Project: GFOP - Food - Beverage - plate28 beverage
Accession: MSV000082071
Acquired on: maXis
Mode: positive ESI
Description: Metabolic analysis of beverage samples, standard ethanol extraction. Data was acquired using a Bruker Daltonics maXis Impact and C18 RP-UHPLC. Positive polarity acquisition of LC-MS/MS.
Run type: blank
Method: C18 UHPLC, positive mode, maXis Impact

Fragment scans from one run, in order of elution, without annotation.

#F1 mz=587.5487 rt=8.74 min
<m_z>558.0187 587.5494</m_z>
<int>123 1000</int>

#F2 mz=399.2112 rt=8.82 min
<m_z>124.9995 184.0729 264.2680 265.2699 399.2151</m_z>
<int>63 1000 649 51 289</int>

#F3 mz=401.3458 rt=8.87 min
<m_z>124.9997 184.0729 250.2516 251.2585 264.2686 265.2710 278.2824</m_z>
<int>172 1000 70 43 577 143 44</int>

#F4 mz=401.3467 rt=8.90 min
<m_z>86.0953 124.9996 184.0738 185.0742 250.2545 264.2674 265.2722 283.2672</m_z>
<int>48 138 1000 37 82 834 161 34</int>

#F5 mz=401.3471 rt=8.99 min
<m_z>86.0997 93.0718 125.0007 184.0731 185.0748 236.2342 250.2518 264.2673 265.2724 354.3748</m_z>
<int>22 22 87 1000 50 27 55 572 104 30</int>

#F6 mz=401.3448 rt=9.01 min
<m_z>86.0960 124.9985 184.0723 185.0743 236.2392 250.2527 251.2584 264.2687 265.2739 266.2749 354.3802</m_z>
<int>57 81 1000 70 27 102 25 499 91 27 27</int>

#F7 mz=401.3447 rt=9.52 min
<m_z>125.0000 184.0732 185.0752 186.0748 250.2542 264.2692 265.2696</m_z>
<int>105 1000 54 40 69 680 128</int>

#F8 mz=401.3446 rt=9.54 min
<m_z>86.0975 124.9995 184.0731 185.0777 236.2371 250.2516 264.2686 265.2724 354.3748</m_z>
<int>61 129 1000 93 31 109 559 179 37</int>

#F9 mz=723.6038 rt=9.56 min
<m_z>723.6016</m_z>
<int>1000</int>

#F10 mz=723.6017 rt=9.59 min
<m_z>723.6014</m_z>
<int>1000</int>

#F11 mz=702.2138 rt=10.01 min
<m_z>149.0444 167.0540 223.0632 224.0652 225.0409 267.0014 281.0491 285.0083 286.0053 297.0816 299.0621 300.0625 301.0598 341.0187 355.0696 356.0698 357.0687 359.0293 360.0309 361.0215 371.1022 372.1020 373.0899 429.0889 430.0900 431.0896 445.1170 603.5363</m_z>
<int>54 132 449 94 119 65 135 293 97 75 471 164 80 73 1000 424 194 424 216 56 267 118 74 162 78 71 83 62</int>

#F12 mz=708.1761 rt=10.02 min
<m_z>184.0713 223.0663 224.0632 283.0472 285.0066 287.0050 300.0641 301.0555 355.0655 356.0729 357.0661 358.0750 359.0245 361.0229 362.0268 708.1697</m_z>
<int>34 26 24 22 23 34 34 35 49 43 56 41 29 37 25 1000</int>

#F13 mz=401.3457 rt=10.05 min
<m_z>86.0955 93.0724 124.9992 184.0726 185.0760 250.2520 264.2687 265.2729</m_z>
<int>85 31 96 1000 121 119 495 90</int>

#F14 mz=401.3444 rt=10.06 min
<m_z>86.0987 124.9989 184.0731 185.0752 236.2335 250.2530 251.2555 264.2684 265.2699</m_z>
<int>36 137 1000 81 36 61 31 357 113</int>

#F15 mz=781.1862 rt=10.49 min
<m_z>149.0445 167.0545 184.0722 223.0652 225.0437 282.0479 285.0088 286.0098 287.0059 299.0669 300.0621 301.0588 355.0704 356.0728 357.0666 358.0654 359.0268 360.0292 361.0288 371.1003 372.1017 373.0909 374.0893 429.0903 431.0866 446.1128 505.1013 781.1862</m_z>
<int>30 35 102 97 45 27 35 25 36 69 45 41 136 114 167 47 62 41 66 58 31 55 23 45 47 31 23 1000</int>

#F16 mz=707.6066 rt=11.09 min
<m_z>705.5891 707.6057</m_z>
<int>45 1000</int>

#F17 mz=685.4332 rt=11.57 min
<m_z>685.4333 685.5709</m_z>
<int>1000 37</int>

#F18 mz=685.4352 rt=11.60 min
<m_z>683.4358 685.4346</m_z>
<int>55 1000</int>

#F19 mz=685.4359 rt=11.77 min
<m_z>685.4356</m_z>
<int>1000</int>

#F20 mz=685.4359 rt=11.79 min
<m_z>685.4359</m_z>
<int>1000</int>

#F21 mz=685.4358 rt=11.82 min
<m_z>685.4362</m_z>
<int>1000</int>

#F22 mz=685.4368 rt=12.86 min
<m_z>685.4376</m_z>
<int>1000</int>

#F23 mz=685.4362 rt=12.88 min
<m_z>685.4379</m_z>
<int>1000</int>
